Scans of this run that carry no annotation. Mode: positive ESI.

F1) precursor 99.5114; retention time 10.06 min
strong (>30%): 87.0031 88.0021 96.0076 97.0085
medium (5-30%): 83.9945 88.0236 88.9984 90.9476 97.0288 98.0082
weak (<5%): 74.9353 78.0011 78.9989 93.0078

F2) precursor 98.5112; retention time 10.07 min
strong (>30%): 87.0026 96.0079
medium (5-30%): 77.9980 88.0035 90.9463 97.0088
weak (<5%): 78.9972 79.0169 86.0046 87.0396 87.1098 88.0214 88.1062 88.9646 89.0010 95.0101 96.9828

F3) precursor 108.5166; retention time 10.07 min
strong (>30%): 87.0032 96.0082
medium (5-30%): 77.9974 86.0051 95.0108 105.0129
weak (<5%): 90.9473 98.0128 99.0111 99.9462 106.0166

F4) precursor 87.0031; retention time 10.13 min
strong (>30%): 87.0037
medium (5-30%): 77.9972 84.0116

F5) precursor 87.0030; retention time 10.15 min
strong (>30%): 86.0062 87.0029
medium (5-30%): 86.0598 86.5039

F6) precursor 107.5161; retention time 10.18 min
strong (>30%): 86.0050 95.0093
medium (5-30%): 76.9992 87.0028 88.9315 90.9377 96.0090 98.0148 104.0127
weak (<5%): 89.9444 97.0765 100.9485

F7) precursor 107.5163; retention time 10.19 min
strong (>30%): 86.0048 87.0046 95.0102
medium (5-30%): 77.0008 85.8634 88.0042 93.0188 96.0064 104.0023 104.0163 104.0501 105.0058
weak (<5%): 81.9983 85.9615 88.9283 89.9405 93.9525

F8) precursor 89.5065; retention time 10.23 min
strong (>30%): 87.0028
medium (5-30%): 77.9973
weak (<5%): 86.0050

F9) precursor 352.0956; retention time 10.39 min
strong (>30%): 329.0774
medium (5-30%): 108.9577 117.9541 123.0532 134.0350 140.1359 141.9968 155.9759 157.0380 167.0788 169.0028 185.0418 193.1339 194.8732 208.9980 211.9894 245.0734 261.9008 268.0683 276.0030 281.0569 283.0417 287.0768 311.0700 313.0483 330.0872 331.0599 349.0991

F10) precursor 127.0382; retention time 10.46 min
strong (>30%): 84.9572 127.0399
medium (5-30%): 85.0616 99.0034 99.0391 102.9469 109.0211 109.0431 114.0432 116.9233

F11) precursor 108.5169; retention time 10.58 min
strong (>30%): 87.0032 96.0082
medium (5-30%): 77.0020 81.0321 105.0112
weak (<5%): 87.0518 88.9477 93.0173

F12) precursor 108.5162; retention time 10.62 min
strong (>30%): 87.0029 96.0081
medium (5-30%): 77.9976 86.0074 93.9049 95.0136 99.0791 105.0139
weak (<5%): 82.0651

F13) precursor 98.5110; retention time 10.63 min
strong (>30%): 87.0024 96.0092
medium (5-30%): 77.9967 87.0286 90.9485 97.0055
weak (<5%): 88.9495

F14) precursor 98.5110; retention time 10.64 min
strong (>30%): 87.0025 96.0074
medium (5-30%): 86.9821 87.0228 88.0218

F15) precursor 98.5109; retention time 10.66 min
strong (>30%): 87.0027 96.0082
medium (5-30%): 76.9996 79.0122 88.9508 97.0106
weak (<5%): 77.9922

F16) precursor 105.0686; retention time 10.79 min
strong (>30%): 105.0684
medium (5-30%): 97.0079 103.0566
weak (<5%): 79.0646

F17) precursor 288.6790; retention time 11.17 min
strong (>30%): 110.0700 116.0699 251.1491
medium (5-30%): 86.0934 117.0727 178.1330 223.1545 252.1510
weak (<5%): 83.0633 87.0976 95.0634 107.9533 111.0693 120.0772 138.0643 149.1061 161.1124 179.1356 181.1152 183.1477 195.1063 206.1274 218.1297 219.0027 224.1532 229.1557 245.1011 247.0200

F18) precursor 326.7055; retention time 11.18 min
strong (>30%): 147.0711 169.1317 244.1303
medium (5-30%): 83.0817 84.0475 85.0269 86.0947 142.0818 170.1553 182.9804 185.1638 186.1706 191.1437 195.0772 211.1446 213.1601 227.1032 240.9894 245.8990 253.9946 281.0536 285.2877 297.1958 303.0597 304.0339 307.1192 308.1945 310.2169

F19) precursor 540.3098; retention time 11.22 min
strong (>30%): 155.1153 200.1352 215.1392
medium (5-30%): 120.0778 126.0553 141.1007 143.0790 156.1067 166.0261 170.1376 171.1120 193.0656 195.1112 211.1436 216.1414 223.0170 242.0298 269.2136 286.9507 293.8865 316.1648 326.0354 338.0502 390.2746 417.7374 440.2507 507.4921 535.2003

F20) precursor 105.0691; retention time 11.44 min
strong (>30%): 105.0675
medium (5-30%): 79.0497 103.0190 103.0524

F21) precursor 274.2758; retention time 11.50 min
strong (>30%): 274.2762
medium (5-30%): 82.0600 88.0729 88.0902 120.0102 135.0300 157.1206 215.1251 233.1308 244.1184 256.2625
weak (<5%): 190.9882 252.9978

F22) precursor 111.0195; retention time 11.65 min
strong (>30%): 88.0037 97.0091
medium (5-30%): 81.0397 87.0033 88.0227 89.0011 98.0036 99.9488 102.9543 105.0087 106.0144 107.0098

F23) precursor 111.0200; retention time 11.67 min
strong (>30%): 88.0036 97.0083 106.0147
medium (5-30%): 78.0015 78.0423 87.0011 88.0210 96.0084 98.0055 105.0091 107.0127 109.0006

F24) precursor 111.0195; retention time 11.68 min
strong (>30%): 88.0015 96.0088 97.0086 106.0133
medium (5-30%): 82.0622 87.0003 88.9992 98.0067 99.0181 100.0122 101.0073 107.0128

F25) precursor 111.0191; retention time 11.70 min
strong (>30%): 88.0037 97.0070 106.0127
medium (5-30%): 78.9907 89.0010 94.0677 97.0475 105.0132 108.0100

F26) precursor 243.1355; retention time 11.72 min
strong (>30%): 243.1348
medium (5-30%): 80.9488 110.0944 120.0804 131.9752 141.0987 154.0811 181.0976 198.1661 200.1121 225.1197 225.1608 226.1757 227.1627
weak (<5%): 153.0645 159.0659 179.9742

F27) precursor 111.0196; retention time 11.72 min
strong (>30%): 88.0019 97.0098 106.0146
medium (5-30%): 85.9724 89.0024 98.0056 107.0093 109.0177
weak (<5%): 99.0105 101.8577

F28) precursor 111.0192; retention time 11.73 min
strong (>30%): 88.0052 96.0135 98.0089 106.0133 109.0184
medium (5-30%): 97.0078

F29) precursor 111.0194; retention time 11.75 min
strong (>30%): 97.0078 106.0150
medium (5-30%): 87.0020 88.0049 89.0017 96.0098 98.0098 100.0124 104.9513 107.0134 109.0173 111.0209

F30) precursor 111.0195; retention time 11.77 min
strong (>30%): 88.0024 97.0085 106.0141
medium (5-30%): 78.9997 82.0725 84.9920 89.0025 98.0076 101.0091 108.0094 109.0174

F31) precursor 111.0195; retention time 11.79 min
strong (>30%): 88.0017 97.0069 98.0059 106.0178
medium (5-30%): 78.9965 80.8782 100.0077 101.0061 107.0125 111.0164

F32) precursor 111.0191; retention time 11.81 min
strong (>30%): 88.0042 97.0089 106.0142 107.0122
medium (5-30%): 78.9953 79.9967 87.0059 89.0015 93.0003 98.0061 100.0092 105.0145 109.0180

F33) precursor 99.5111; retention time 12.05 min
strong (>30%): 97.0082
medium (5-30%): 88.0036 89.0024 98.0050

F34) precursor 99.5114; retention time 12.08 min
strong (>30%): 88.0042 97.0080
medium (5-30%): 78.9983 89.0020 98.0070

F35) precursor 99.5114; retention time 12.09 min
strong (>30%): 97.0087 98.0067
medium (5-30%): 88.0034 96.0105
weak (<5%): 81.0694 89.0014

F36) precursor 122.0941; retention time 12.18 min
strong (>30%): 105.0702 122.0954
medium (5-30%): 90.0161 99.9471 108.0142
weak (<5%): 89.9400

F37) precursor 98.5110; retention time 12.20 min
strong (>30%): 87.0037 96.0093 97.0104
medium (5-30%): 79.0005 88.0036 89.0036 91.9524

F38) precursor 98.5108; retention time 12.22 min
strong (>30%): 87.0031 96.0080
medium (5-30%): 95.0210 97.0095

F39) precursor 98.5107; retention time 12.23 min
strong (>30%): 87.0028 96.0093
medium (5-30%): 88.0011 89.9539 97.0066

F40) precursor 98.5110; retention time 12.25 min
strong (>30%): 87.0032 96.0091
medium (5-30%): 77.9954 79.0158 82.9957 86.0035 88.0248 90.9425
weak (<5%): 91.9987 94.0051 96.0961

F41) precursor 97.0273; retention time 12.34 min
strong (>30%): 86.0048 87.0034
medium (5-30%): 77.9992 95.0130

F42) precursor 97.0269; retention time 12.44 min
strong (>30%): 87.0033
medium (5-30%): 77.9987 86.0034 88.0238

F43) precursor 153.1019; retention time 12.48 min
strong (>30%): 110.0577 123.0885 135.0885 153.0994
medium (5-30%): 111.0561 113.9640 125.0675 127.0313 130.9617 135.9597 136.0963 140.9947 146.8816 148.9544 149.9846
weak (<5%): 149.0434

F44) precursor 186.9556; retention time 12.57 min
strong (>30%): 105.9335 118.9431 128.9507 143.0564 145.9250 146.9608 149.9861 163.9382 173.0742 176.0530 181.9503 186.9543
medium (5-30%): 89.9387 110.0378 111.9673 115.0224 118.0526 131.9791 134.0547 134.9626 136.9492 144.9741 147.0236 159.9599 161.0745 165.1365 167.1264 181.9762

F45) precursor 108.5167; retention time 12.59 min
strong (>30%): 87.0027 96.0076
medium (5-30%): 77.9988 86.0039 87.1059 90.9292 95.9899
weak (<5%): 75.9435 100.9458 105.0079

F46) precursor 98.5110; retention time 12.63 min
strong (>30%): 87.0027 96.0094
medium (5-30%): 88.0051 88.0202

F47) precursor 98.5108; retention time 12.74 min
strong (>30%): 87.0046 96.0062
medium (5-30%): 86.0063 87.0603 88.0208

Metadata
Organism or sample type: Staphylococcus epidermidis
Acquired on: maXis 4G
Preparation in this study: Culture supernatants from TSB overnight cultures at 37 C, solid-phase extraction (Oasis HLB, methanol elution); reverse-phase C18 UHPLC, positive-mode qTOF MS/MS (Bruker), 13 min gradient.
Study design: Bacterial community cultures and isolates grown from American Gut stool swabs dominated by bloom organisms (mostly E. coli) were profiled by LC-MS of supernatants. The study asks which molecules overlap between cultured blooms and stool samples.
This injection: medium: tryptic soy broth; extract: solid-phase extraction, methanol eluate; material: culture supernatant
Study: AMG Bloom Attack
Keywords: bacteria, cultures, bloom
Repository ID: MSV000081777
